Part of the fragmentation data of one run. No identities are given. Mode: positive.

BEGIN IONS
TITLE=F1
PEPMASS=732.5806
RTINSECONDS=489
144.0792 2
162.0918 1
236.1344 12
237.1376 1
456.3649 5
457.3685 1
470.3442 4
471.3478 1
472.3586 1
474.3759 31
475.3794 9
476.3339 3
476.3803 1
477.3376 1
480.3652 1
494.3455 11
495.3483 4
496.3530 1
498.3768 2
499.3804 1
730.5651 2
732.5809 100
END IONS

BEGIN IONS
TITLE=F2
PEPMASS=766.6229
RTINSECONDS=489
144.0805 1
236.1341 3
470.3813 2
474.3749 2
488.3921 6
489.3957 2
496.3605 2
498.3746 1
499.3792 1
500.3843 1
512.3561 1
681.5078 2
685.5040 3
734.5928 1
748.6125 26
749.6155 14
750.6184 4
751.6095 1
762.6194 1
763.6252 6
764.6078 79
766.6224 100
END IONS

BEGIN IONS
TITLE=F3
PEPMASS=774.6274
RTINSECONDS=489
236.1346 1
494.3813 1
495.3880 1
498.3777 1
502.4079 1
685.5037 5
686.5076 2
687.5192 6
688.5229 3
689.5286 1
715.5161 1
718.5635 1
758.5972 1
760.6115 1
770.5961 2
771.6002 8
772.6033 5
774.6281 100
END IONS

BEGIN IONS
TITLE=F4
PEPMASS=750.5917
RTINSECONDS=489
144.0791 5
236.1342 30
456.3647 14
474.3757 100
475.3791 27
484.3615 5
485.3640 6
496.3604 19
497.3638 5
512.3560 9
514.3718 17
515.3753 5
652.5162 5
667.4931 38
668.4990 13
734.5966 79
735.6002 37
736.6074 12
746.5954 7
747.6002 55
748.6076 33
750.5924 82
END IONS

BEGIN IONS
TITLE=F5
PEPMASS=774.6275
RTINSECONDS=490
494.3820 1
502.4080 1
685.5032 1
687.5195 4
688.5220 2
689.5269 1
762.6295 1
771.5997 1
772.6116 4
774.6280 100
END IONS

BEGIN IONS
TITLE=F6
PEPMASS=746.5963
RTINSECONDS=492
144.0789 1
236.1342 4
466.3492 2
467.3524 1
474.3759 2
480.3655 1
484.3597 11
485.3632 3
486.3684 1
488.3921 1
498.3763 5
499.3795 2
734.5948 1
746.5963 100
END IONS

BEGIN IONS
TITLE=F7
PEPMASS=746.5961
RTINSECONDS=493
144.0792 1
236.1340 6
237.1373 1
466.3487 3
467.3521 1
470.3792 1
474.3745 1
480.3649 2
481.3676 1
484.3600 17
485.3636 5
486.3666 1
488.3907 1
498.3760 8
499.3792 2
746.5963 100
END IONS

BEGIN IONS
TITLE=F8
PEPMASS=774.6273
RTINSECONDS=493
236.1330 1
494.3802 1
496.3599 1
502.4070 2
687.5187 2
688.5213 1
762.6268 4
771.5948 1
772.6115 11
774.6273 100
END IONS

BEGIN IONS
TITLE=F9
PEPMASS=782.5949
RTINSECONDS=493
236.1339 7
415.2757 5
417.2916 2
478.3490 2
484.3959 3
496.3597 9
497.3627 3
502.4066 23
503.4110 8
695.5236 77
696.5273 38
697.5304 9
708.5565 12
709.5591 6
762.6271 100
763.6307 51
764.6343 12
765.6367 3
778.6225 5
779.6257 19
780.6356 13
782.5942 57
END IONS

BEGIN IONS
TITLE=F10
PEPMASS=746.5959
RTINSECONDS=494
144.0784 2
162.0906 1
236.1339 11
237.1369 1
466.3484 4
467.3519 1
470.3810 1
474.3744 1
476.3329 1
480.3656 3
481.3671 1
484.3595 25
485.3632 8
486.3653 1
488.3910 6
489.3939 2
494.3438 3
495.3483 1
498.3758 11
499.3792 4
500.3811 1
746.5952 100
END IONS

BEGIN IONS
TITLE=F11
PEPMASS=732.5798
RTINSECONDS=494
144.0788 6
162.0914 3
236.1339 42
237.1369 4
454.3486 12
455.3503 3
456.3633 9
472.3589 87
473.3627 22
474.3746 59
475.3782 15
476.3329 4
480.3647 12
481.3680 3
494.3449 17
495.3475 5
498.3756 38
499.3797 10
643.4907 11
644.4951 4
730.5621 6
732.5791 100
END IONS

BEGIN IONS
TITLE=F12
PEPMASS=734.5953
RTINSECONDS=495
144.0792 2
162.0915 1
236.1340 17
237.1374 2
454.3477 6
455.3524 1
456.3632 3
457.3668 1
470.3447 2
472.3593 35
473.3626 10
474.3745 20
475.3789 5
480.3644 5
481.3672 2
494.3445 3
498.3758 18
499.3795 5
500.3824 1
644.4971 1
732.5793 25
734.5952 100
END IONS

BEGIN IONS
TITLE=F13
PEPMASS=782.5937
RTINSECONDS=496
343.2513 2
393.2930 2
415.2758 6
416.2784 2
417.2922 3
444.3392 2
502.3469 2
679.5293 2
695.5240 100
696.5274 48
697.5300 12
698.5337 2
708.5560 14
709.5596 7
710.5649 2
723.5203 3
723.5747 1
762.6267 3
763.6282 2
779.6259 1
780.6362 2
782.5938 67
END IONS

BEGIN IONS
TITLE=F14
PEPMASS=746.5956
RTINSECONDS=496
144.0786 2
162.0907 1
200.1100 1
236.1335 12
237.1380 1
466.3464 2
470.3779 3
474.3734 2
476.3354 2
480.3625 2
484.3593 17
485.3619 5
486.3689 1
488.3904 16
489.3936 4
490.3956 1
494.3430 7
498.3746 8
499.3781 3
734.5972 1
744.5836 1
746.5950 100
END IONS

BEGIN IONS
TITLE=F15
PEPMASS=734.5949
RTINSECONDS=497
116.0447 2
144.0789 4
162.0914 2
172.0766 3
208.1007 5
236.1337 22
237.1366 2
378.2920 3
454.3472 5
456.3636 6
470.3433 14
471.3474 4
472.3592 34
473.3628 10
474.3750 40
475.3784 11
480.3646 6
494.3452 5
498.3763 21
499.3792 6
732.5797 49
734.5945 100
END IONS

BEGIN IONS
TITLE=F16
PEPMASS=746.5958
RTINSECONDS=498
144.0801 2
206.0477 1
236.1340 13
466.3488 3
470.3773 2
474.3767 3
476.3287 2
480.3652 3
484.3594 21
485.3623 6
486.3665 2
488.3910 16
489.3929 5
494.3463 5
495.3459 2
498.3785 7
499.3788 3
657.5096 3
658.5061 2
734.5976 3
744.5778 4
746.5946 100
END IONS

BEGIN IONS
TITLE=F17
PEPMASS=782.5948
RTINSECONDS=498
142.0999 1
343.2531 2
393.2945 3
415.2763 6
416.2805 2
417.2911 3
444.3404 2
502.3480 1
679.5297 2
695.5248 100
696.5282 49
697.5312 12
698.5338 2
708.5564 15
709.5605 7
710.5624 2
723.5216 2
723.5748 1
724.5233 1
780.6413 1
782.5947 67
END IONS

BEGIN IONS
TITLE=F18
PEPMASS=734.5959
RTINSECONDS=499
116.0447 7
144.0793 5
162.0916 4
172.0768 7
208.1006 14
236.1342 26
378.2932 8
452.3307 3
454.3489 5
456.3641 9
470.3437 41
471.3468 11
472.3589 30
473.3633 8
474.3749 53
475.3784 15
480.3645 7
494.3456 7
498.3765 23
499.3806 6
732.5801 80
734.5953 100
END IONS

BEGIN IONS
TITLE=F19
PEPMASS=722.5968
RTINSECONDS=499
120.9409 3
130.0615 3
144.0799 2
236.1346 11
442.3463 7
443.3516 2
460.3591 38
461.3614 11
480.3656 4
484.3644 2
498.3773 12
499.3816 4
599.5019 8
600.5052 4
621.4846 12
622.4880 7
623.4959 2
719.4623 4
719.5653 4
720.4688 3
720.5759 3
722.5956 100
END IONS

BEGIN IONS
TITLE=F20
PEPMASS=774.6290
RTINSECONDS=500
494.3824 2
774.6293 100
END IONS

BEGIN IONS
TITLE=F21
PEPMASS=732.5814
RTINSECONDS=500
116.0453 8
144.0791 5
162.0928 6
172.0765 9
208.1005 15
236.1341 32
378.2936 10
454.3487 5
456.3653 12
470.3445 41
471.3463 13
472.3594 43
473.3629 10
474.3756 69
475.3797 15
480.3645 9
494.3450 10
495.3471 4
496.3591 4
498.3771 27
499.3784 6
732.5807 100
END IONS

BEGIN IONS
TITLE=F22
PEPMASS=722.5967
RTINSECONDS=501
120.9411 4
130.0620 2
236.1338 12
263.2237 2
442.3484 5
460.3602 38
461.3624 12
462.3625 2
480.3637 3
498.3768 13
499.3797 4
599.5021 15
600.5068 8
601.5118 2
621.4860 23
622.4902 13
623.4944 4
719.4655 7
719.5722 2
720.4687 5
720.5759 2
722.5964 100
END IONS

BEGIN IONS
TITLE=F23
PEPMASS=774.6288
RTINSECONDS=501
494.3821 1
774.6290 100
END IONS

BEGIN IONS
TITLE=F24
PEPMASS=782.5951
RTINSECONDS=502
343.2519 2
393.2924 2
415.2774 8
416.2813 2
417.2921 3
444.3391 2
502.3482 2
599.5039 1
679.5287 2
695.5250 100
696.5288 46
697.5311 11
698.5389 2
708.5575 15
709.5598 7
710.5638 2
723.5222 3
724.5210 1
762.6267 2
779.6367 1
780.6400 2
782.5947 62
END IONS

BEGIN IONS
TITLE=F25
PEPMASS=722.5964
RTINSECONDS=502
120.9410 8
144.0790 2
236.1345 15
263.2234 3
439.2166 3
442.3466 6
460.3602 40
461.3630 12
462.3625 3
480.3653 4
481.3696 2
498.3758 12
499.3789 4
599.5038 23
600.5075 13
601.5123 3
621.4861 34
622.4901 21
623.4930 5
719.4656 12
720.4674 8
722.5964 100
END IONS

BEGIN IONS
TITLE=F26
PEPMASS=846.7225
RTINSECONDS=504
144.0802 1
236.1339 6
480.3635 4
481.3658 2
498.3747 11
499.3784 3
566.4774 4
567.4908 1
568.4918 1
584.4881 20
585.4915 8
586.5034 6
587.5040 1
599.5019 1
695.5224 3
696.5232 1
760.6122 7
761.6162 5
762.6219 1
782.5934 5
783.5952 2
846.7222 100
END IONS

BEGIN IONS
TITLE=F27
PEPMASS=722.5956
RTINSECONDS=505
95.0575 2
120.9407 9
236.1338 15
263.2228 3
439.2165 3
442.3477 6
457.2271 2
460.3589 45
461.3627 11
480.3652 5
498.3756 15
499.3762 4
599.5026 23
600.5063 11
601.5094 3
621.4856 34
622.4880 18
623.4934 5
685.4365 4
719.4651 12
720.4674 8
722.5951 100
END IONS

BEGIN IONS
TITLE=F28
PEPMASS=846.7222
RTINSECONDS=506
144.0796 2
185.0894 1
236.1347 5
480.3686 3
481.3694 2
498.3768 13
499.3794 3
500.3897 1
566.4783 2
567.4904 1
584.4874 20
585.4907 8
586.5015 6
587.5077 2
695.5280 3
696.5288 2
760.6129 8
761.6169 4
762.6080 1
782.5927 5
783.5989 2
846.7227 100
END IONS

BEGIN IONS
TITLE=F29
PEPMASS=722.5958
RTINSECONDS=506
120.9407 8
236.1339 16
263.2249 3
442.3488 6
460.3592 42
461.3618 13
480.3621 4
495.2625 4
498.3763 15
499.3792 5
551.3271 4
599.5018 19
600.5061 10
607.3918 4
621.4852 29
622.4893 16
623.4922 5
685.4377 10
686.4402 3
719.4635 11
720.4664 7
722.5948 100
END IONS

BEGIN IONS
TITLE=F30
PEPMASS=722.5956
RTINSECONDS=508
120.9405 6
236.1341 15
442.3475 6
460.3598 43
461.3634 12
480.3638 4
495.2637 5
498.3767 14
499.3790 5
551.3285 5
599.5040 18
600.5067 10
607.3920 5
621.4862 27
622.4896 14
623.4920 4
663.4549 4
685.4379 13
686.4404 5
719.4637 9
720.4669 7
722.5953 100
END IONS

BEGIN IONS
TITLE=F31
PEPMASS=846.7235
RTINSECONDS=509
144.0804 1
182.1719 1
186.1293 2
188.1467 1
236.1340 6
480.3688 4
481.3651 1
498.3771 14
499.3795 4
566.4756 2
584.4870 18
585.4929 7
586.5015 6
587.5179 2
695.5224 5
696.5184 1
760.6134 8
761.6165 5
782.5951 4
783.5995 3
843.6802 1
846.7239 100
END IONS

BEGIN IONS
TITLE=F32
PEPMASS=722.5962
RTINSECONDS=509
120.9408 4
236.1343 14
442.3488 6
460.3593 40
461.3628 11
462.3665 3
480.3651 4
495.2639 6
498.3768 14
499.3798 4
551.3275 6
599.5035 12
600.5060 6
607.3918 6
621.4860 17
622.4894 10
663.4543 4
685.4386 15
686.4404 5
719.4636 6
720.4695 4
722.5961 100
END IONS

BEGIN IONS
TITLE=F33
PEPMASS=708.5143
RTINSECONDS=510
236.1350 6
428.3332 3
439.2011 13
440.2035 5
446.3439 17
447.3456 3
474.3792 4
495.2630 79
496.2675 32
497.2703 4
498.3752 5
551.3281 100
552.3303 44
553.3348 4
599.5020 4
607.3912 95
608.3944 43
609.3988 8
663.4547 79
664.4588 43
665.4624 8
708.5110 4
END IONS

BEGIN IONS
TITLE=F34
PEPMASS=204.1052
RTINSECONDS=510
69.0369 5
85.0012 4
86.0661 5
88.0106 13
98.0689 44
102.0271 9
116.0440 6
156.1532 5
158.0961 100
165.0890 4
188.0209 8
END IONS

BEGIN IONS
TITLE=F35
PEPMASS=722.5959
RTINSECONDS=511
144.0793 2
236.1343 14
237.1376 2
442.3481 6
443.3507 2
460.3595 42
461.3632 11
462.3662 2
480.3647 5
481.3684 1
495.2629 2
498.3760 16
499.3802 5
551.3271 2
599.5027 2
607.3912 2
621.4864 3
622.4886 2
663.4561 1
685.4376 5
686.4407 2
722.5958 100
END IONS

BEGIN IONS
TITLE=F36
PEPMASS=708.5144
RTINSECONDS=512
236.1345 5
383.1345 2
439.1978 13
440.2027 5
446.3430 9
447.3449 4
474.3777 5
495.2621 86
496.2678 27
497.2683 6
498.3736 2
551.3273 95
552.3300 37
553.3339 7
599.5062 3
607.3913 100
608.3950 43
609.3975 11
663.4534 74
664.4576 40
665.4603 9
708.5191 3
END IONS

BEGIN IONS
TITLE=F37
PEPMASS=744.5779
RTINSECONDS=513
124.9130 1
377.2560 2
393.2930 2
406.3213 2
415.2767 4
461.2003 11
462.2012 3
484.3600 4
486.3763 4
498.3751 3
641.5130 1
657.5077 100
658.5113 44
659.5130 11
660.5233 2
670.5396 15
671.5438 8
672.5508 2
685.5065 3
741.4459 23
742.4495 10
744.5775 59
END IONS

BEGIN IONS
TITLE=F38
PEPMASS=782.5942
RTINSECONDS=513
236.1335 8
415.2745 5
460.3604 10
496.3610 4
498.3768 3
502.4064 21
503.4090 5
514.3698 4
551.3273 3
599.5024 4
695.5239 100
696.5281 45
697.5316 12
708.5566 15
709.5604 9
722.5951 49
723.5983 23
724.6027 5
762.6276 16
763.6317 8
780.6372 59
782.5938 68
END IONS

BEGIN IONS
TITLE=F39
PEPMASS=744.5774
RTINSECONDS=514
130.0618 2
377.2602 2
379.2734 2
393.2949 2
406.3237 2
415.2758 4
461.1996 8
462.2023 2
484.3587 5
485.3663 1
486.3739 4
498.3729 2
657.5071 100
658.5098 44
659.5132 11
670.5377 15
671.5424 7
672.5482 2
685.5051 2
741.4458 20
742.4490 10
744.5762 62
END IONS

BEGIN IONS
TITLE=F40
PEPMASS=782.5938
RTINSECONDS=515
236.1334 8
415.2753 6
460.3581 9
496.3612 5
498.3752 5
502.4066 12
503.4144 4
514.3683 3
599.5039 3
695.5233 100
696.5267 47
697.5308 11
708.5563 15
709.5632 6
722.5940 59
723.5182 3
723.5965 26
724.5971 8
762.6255 13
763.6290 7
780.6371 52
782.5928 64
END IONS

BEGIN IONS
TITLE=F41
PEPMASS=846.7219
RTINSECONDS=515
236.1328 5
460.3590 2
480.3641 4
481.3677 1
498.3748 12
499.3755 4
566.4771 3
584.4890 18
585.4922 8
586.5059 5
587.5095 2
695.5182 1
722.5936 14
723.5999 5
760.6083 3
761.6115 2
782.5894 2
783.5974 1
843.6478 1
844.5024 2
844.6757 2
846.7217 100
END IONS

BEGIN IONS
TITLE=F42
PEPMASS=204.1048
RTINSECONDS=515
69.0382 5
70.0326 4
82.0345 4
88.0103 7
98.0688 56
102.0313 11
116.0441 11
116.0799 4
135.9975 4
148.0660 4
156.1519 6
158.0957 100
159.1018 8
163.0120 4
188.0168 9
END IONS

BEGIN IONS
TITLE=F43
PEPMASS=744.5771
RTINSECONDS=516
130.0606 2
236.1336 2
377.2597 3
379.2748 2
393.2948 2
406.3230 2
415.2757 4
461.1991 8
484.3608 5
485.3611 2
486.3742 5
498.3750 2
641.5098 2
657.5065 100
658.5099 46
659.5129 11
670.5393 16
671.5408 7
672.5462 2
741.4454 15
742.4487 8
744.5765 60
END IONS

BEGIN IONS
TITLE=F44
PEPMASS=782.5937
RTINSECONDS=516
236.1351 8
415.2759 7
460.3590 17
461.3615 4
496.3591 4
498.3762 8
502.4076 16
503.4106 4
599.5013 5
695.5236 100
696.5267 51
697.5358 11
708.5560 18
709.5531 7
722.5948 99
723.5203 3
723.5977 39
724.6019 11
762.6268 13
763.6284 8
780.6377 54
782.5934 66
END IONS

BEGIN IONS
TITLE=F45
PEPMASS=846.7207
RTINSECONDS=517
236.1348 5
237.1355 1
460.3542 2
480.3654 4
481.3656 1
498.3734 10
499.3769 5
566.4802 2
567.4764 1
568.4904 1
584.4869 19
585.4901 5
586.5029 4
587.5052 1
722.5924 15
723.6018 6
760.6053 3
761.6053 1
782.5936 2
844.4998 1
844.6653 2
846.7224 100
END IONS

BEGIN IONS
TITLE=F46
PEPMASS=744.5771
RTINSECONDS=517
130.0618 2
236.1343 2
377.2580 2
393.2919 2
406.3238 2
415.2771 3
461.1998 7
484.3590 6
485.3628 2
486.3740 5
498.3758 2
657.5070 100
658.5104 46
659.5129 11
660.5159 2
670.5383 17
671.5430 8
672.5442 2
685.5009 2
741.4465 15
742.4491 6
744.5769 59
END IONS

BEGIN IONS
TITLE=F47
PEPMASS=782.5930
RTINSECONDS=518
236.1350 8
415.2784 3
460.3576 17
461.3594 4
496.3598 3
498.3726 6
502.4059 15
503.4110 5
514.3686 3
599.5051 4
695.5231 78
696.5270 37
697.5291 9
708.5583 11
709.5601 5
722.5952 100
723.5977 47
724.6026 11
762.6284 11
763.6305 6
780.6381 49
782.5927 50
END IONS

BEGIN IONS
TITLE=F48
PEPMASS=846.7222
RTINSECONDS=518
236.1333 6
237.1354 2
460.3499 1
480.3670 4
481.3685 2
498.3764 13
499.3768 4
500.3794 1
566.4847 2
584.4882 22
585.4904 5
586.5026 5
587.5117 1
722.5959 19
723.6011 7
724.6030 2
760.6189 2
761.6122 1
783.5995 1
844.5021 2
844.6686 2
846.7210 100
END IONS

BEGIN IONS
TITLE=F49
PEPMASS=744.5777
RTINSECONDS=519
130.0623 2
236.1332 3
377.2587 3
393.2934 2
406.3251 2
415.2758 4
461.1988 6
462.2017 2
484.3602 6
485.3635 2
486.3755 8
498.3752 3
657.5079 100
658.5112 46
659.5153 10
670.5400 17
671.5425 8
672.5437 2
685.5037 2
741.4471 13
742.4504 6
744.5778 59
END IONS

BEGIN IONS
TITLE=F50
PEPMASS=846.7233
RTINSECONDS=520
144.0779 1
236.1335 7
237.1377 1
460.3564 2
480.3608 4
498.3769 15
499.3795 5
500.3801 1
566.4755 4
567.4814 1
568.4948 2
584.4878 22
585.4922 7
586.4995 6
587.4996 1
722.5952 18
723.5970 6
724.5972 1
760.6142 2
844.5024 1
844.6731 2
846.7237 100
END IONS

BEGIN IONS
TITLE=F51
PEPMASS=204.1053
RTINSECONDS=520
69.0366 5
70.0331 3
88.0111 9
90.0263 5
98.0687 46
99.0695 5
102.0290 22
116.0440 7
158.0955 100
175.0434 3
END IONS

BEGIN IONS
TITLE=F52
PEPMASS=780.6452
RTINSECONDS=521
184.0527 4
236.1334 4
460.3589 16
461.3625 4
496.3586 3
498.3754 6
502.4068 8
503.4150 3
695.5235 45
696.5272 23
697.5268 3
708.5573 6
709.5591 3
722.5948 100
723.5986 46
724.6006 10
762.6251 6
763.6250 5
776.6339 3
777.6367 8
778.6236 3
780.6381 34
END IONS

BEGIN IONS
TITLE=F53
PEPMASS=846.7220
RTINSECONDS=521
236.1350 6
237.1409 1
460.3567 2
480.3648 4
481.3661 1
498.3750 13
499.3773 3
500.3865 1
566.4801 4
567.4790 2
584.4893 21
585.4943 8
586.5025 5
587.5063 1
722.5961 17
723.5961 7
724.6112 1
760.6107 1
782.5878 1
844.5019 3
844.6669 1
846.7220 100
END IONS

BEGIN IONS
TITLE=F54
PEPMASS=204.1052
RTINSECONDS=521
88.0101 9
98.0677 24
99.0687 5
102.0283 13
116.0424 4
158.0958 100
159.0986 7
160.0916 4
163.0127 4
188.0192 10
END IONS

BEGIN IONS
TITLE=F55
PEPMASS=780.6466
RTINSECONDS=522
184.0547 6
236.1339 7
460.3585 19
461.3640 5
498.3753 6
499.3791 3
502.4057 8
503.4107 3
514.3730 3
695.5244 45
696.5269 18
697.5330 3
708.5588 3
722.5952 100
723.5986 48
724.6027 12
762.6260 6
763.6313 3
776.6398 10
777.6451 33
778.6441 9
780.6395 27
END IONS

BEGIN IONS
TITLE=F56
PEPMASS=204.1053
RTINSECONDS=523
69.0386 5
86.0681 5
88.0090 11
98.0679 35
102.0311 5
116.0441 5
116.0819 4
158.0955 100
188.0200 4
190.0413 4
END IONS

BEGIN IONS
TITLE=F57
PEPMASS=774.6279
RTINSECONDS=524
144.0778 2
184.0555 1
236.1344 7
460.3668 1
480.3643 3
494.3819 4
495.3829 1
498.3755 21
499.3790 4
500.3797 1
512.3928 9
513.3950 3
684.5322 3
685.5359 2
687.4980 1
688.5007 1
722.5947 5
758.6022 1
771.4960 1
771.5992 2
772.6093 3
774.6277 100
END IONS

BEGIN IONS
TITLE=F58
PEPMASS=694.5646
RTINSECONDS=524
102.0278 12
148.0746 16
158.0593 61
176.0729 24
194.0842 100
245.2099 15
263.2224 16
337.2643 41
340.2752 57
341.2787 17
364.2765 93
365.2797 27
414.3190 15
432.3271 91
433.3318 31
456.3278 42
575.5031 18
576.5065 13
597.4893 15
599.5027 98
600.5090 33
694.5632 71
END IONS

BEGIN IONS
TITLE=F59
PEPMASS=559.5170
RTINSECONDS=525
557.4434 1
559.5162 100
END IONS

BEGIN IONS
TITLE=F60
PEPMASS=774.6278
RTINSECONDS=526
144.0796 2
184.0549 1
236.1346 6
480.3644 3
494.3797 3
498.3763 20
499.3808 5
500.3836 1
512.3926 10
513.3969 4
683.5174 1
684.5261 2
685.5397 2
686.5405 1
687.5042 3
688.5064 2
722.5964 5
758.5985 1
771.4880 1
771.5968 2
772.6085 2
774.6279 100
END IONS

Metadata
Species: Craterellus tubaeformis
MS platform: impact HD
Run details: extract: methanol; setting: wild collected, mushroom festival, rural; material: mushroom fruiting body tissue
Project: Mount Pisgah Mushrooms 2019 Samples
